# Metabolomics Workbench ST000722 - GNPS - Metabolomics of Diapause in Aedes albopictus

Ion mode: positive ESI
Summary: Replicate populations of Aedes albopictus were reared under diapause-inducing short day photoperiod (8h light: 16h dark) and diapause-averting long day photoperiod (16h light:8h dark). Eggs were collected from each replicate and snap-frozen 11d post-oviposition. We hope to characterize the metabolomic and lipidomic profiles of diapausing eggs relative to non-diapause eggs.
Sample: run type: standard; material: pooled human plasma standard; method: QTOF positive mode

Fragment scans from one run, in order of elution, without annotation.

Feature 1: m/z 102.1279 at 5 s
60.0459 100
60.0818 13
102.1256 60

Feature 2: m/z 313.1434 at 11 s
91.0530 73
149.0199 100
205.0807 30
239.0673 5

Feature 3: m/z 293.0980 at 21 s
74.0602 6
86.0598 10
88.0379 5
102.0532 4
114.0537 10
132.0633 75
160.0574 100
247.0885 7

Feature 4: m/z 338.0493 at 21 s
71.0387 22
73.0352 5
88.0633 18
90.0610 4
105.0887 3
165.0753 3
177.0416 100
179.0379 86
194.0678 8
196.0679 5
230.0428 4
232.0401 9
283.0498 7
285.0500 26
302.0283 7
303.1147 4
303.2088 7
321.2265 6

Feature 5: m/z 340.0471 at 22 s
71.0390 12
88.0632 11
90.0611 6
105.0877 6
149.0242 5
157.1216 7
177.0437 33
179.0394 100
181.0379 41
196.0649 8
232.0410 6
234.0451 12
285.0406 5
287.0390 17
305.1172 8
323.1422 5
338.0538 6
340.0507 11

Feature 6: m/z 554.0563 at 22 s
177.0424 42
179.0393 50
181.0367 29
285.0386 28
336.0453 29
338.0495 100
339.0506 35
340.0453 97
342.0354 36
345.0064 30
367.0241 33
393.0466 52
394.0432 36
395.9921 26
446.0605 81
447.0638 34
448.0455 47
449.0175 31

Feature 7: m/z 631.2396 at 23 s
284.9781 4
299.1403 45
301.1151 4
302.9479 8
315.0937 6
448.9756 9
450.8244 4
453.1723 5
466.9101 5
466.9695 5
512.2041 8
513.2125 27
548.9594 5
548.9814 5
549.0452 6
571.2015 7
613.2241 29
631.2370 100

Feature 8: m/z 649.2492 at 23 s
112.8945 24
150.9763 21
166.9517 33
260.9317 43
262.9178 28
299.1375 78
301.1116 24
314.9784 39
344.9948 56
396.9850 29
445.1766 27
468.9124 28
484.8963 35
484.9216 100
485.0693 18
508.9452 44
589.2392 66
631.2442 23

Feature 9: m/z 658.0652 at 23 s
112.8953 28
136.9409 25
183.0065 31
242.0730 31
292.8784 38
296.8669 26
329.9854 30
336.6904 25
443.9061 63
443.9265 53
484.7114 30
515.9705 34
576.1454 30
598.0175 37
622.2159 100
622.2480 24
641.1856 34
658.0685 32

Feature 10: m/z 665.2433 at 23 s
114.8948 35
166.9515 32
260.9245 26
278.9064 35
315.1396 42
318.9224 31
330.9471 26
482.9243 52
500.6980 29
500.8485 29
500.8746 29
500.9017 27
529.2130 100
529.2288 28
604.9995 28
605.2486 43
629.2165 50
647.2358 64

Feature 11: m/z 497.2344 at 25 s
136.9399 100
218.9428 73
234.9168 55
300.9453 33
316.9200 96
332.8948 23
398.9233 36
414.8976 9
497.2347 99

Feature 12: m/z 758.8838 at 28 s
136.9403 14
218.9412 15
234.9176 13
283.0500 16
300.9478 33
316.9224 54
332.8915 13
398.9211 19
464.9527 10
480.9256 52
496.9008 21
562.9312 29
562.9950 14
578.9034 59
594.8741 21
660.9116 25
660.9902 10
758.8798 100
